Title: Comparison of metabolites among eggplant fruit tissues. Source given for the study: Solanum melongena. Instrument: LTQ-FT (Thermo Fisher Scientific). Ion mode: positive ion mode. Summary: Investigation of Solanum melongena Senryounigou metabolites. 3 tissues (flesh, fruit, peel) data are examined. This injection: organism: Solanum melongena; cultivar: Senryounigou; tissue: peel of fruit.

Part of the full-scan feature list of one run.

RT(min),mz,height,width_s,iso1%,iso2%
22.81,1066.580,2.6e4,17,64,14
22.81,1067.082,5.5e3,12,-,-
22.85,1119.727,1.2e4,54,-,-
22.92,1047.539,4.4e3,7,-,-
22.96,235.180,1.3e4,39,-,-
22.96,905.512,7.6e3,7,-,-
23.05,235.181,1.2e4,10,-,-
23.09,1139.654,7.2e3,74,-,-
23.28,885.485,1.2e4,13,53,15
23.36,1152.581,2.2e4,21,69,21
23.39,1117.543,4.6e5,11,60,19
23.39,1118.045,9.0e4,9,26,4
23.39,1117.590,6.4e4,11,53,18
23.39,1117.629,6.0e4,11,55,16
23.39,558.753,2.6e4,11,60,-
23.39,558.763,2.1e4,11,53,-
23.39,558.774,1.4e4,11,55,-
23.39,1117.341,8.2e3,11,209,-
23.39,1117.297,6.8e3,11,55,-
23.39,1134.573,5.8e3,13,-,-
23.39,558.722,5.4e3,9,71,-
23.39,372.517,4.9e3,9,-,-
23.39,558.795,4.8e3,11,37,-
23.39,558.733,4.8e3,11,51,-
23.39,1126.054,4.5e3,13,134,-
23.39,558.781,4.5e3,16,66,-
23.43,1119.518,2.0e4,16,-,-
23.43,1153.082,5.1e3,13,37,-
23.54,757.198,8.6e3,7,-,-
23.58,235.180,1.4e4,18,-,-
23.80,1045.559,1.3e4,13,62,25
23.84,810.416,2.0e4,845,-,-
23.84,235.180,1.4e4,33,-,-
23.89,753.407,7.5e3,10,66,-
24.43,235.180,1.3e4,31,-,-
24.47,1131.561,7.1e3,13,70,-
24.51,741.204,9.1e3,10,-,-
24.56,380.032,9.2e3,102,-,-
25.10,235.181,1.4e4,17,-,-
25.19,745.438,6.8e3,10,-,-
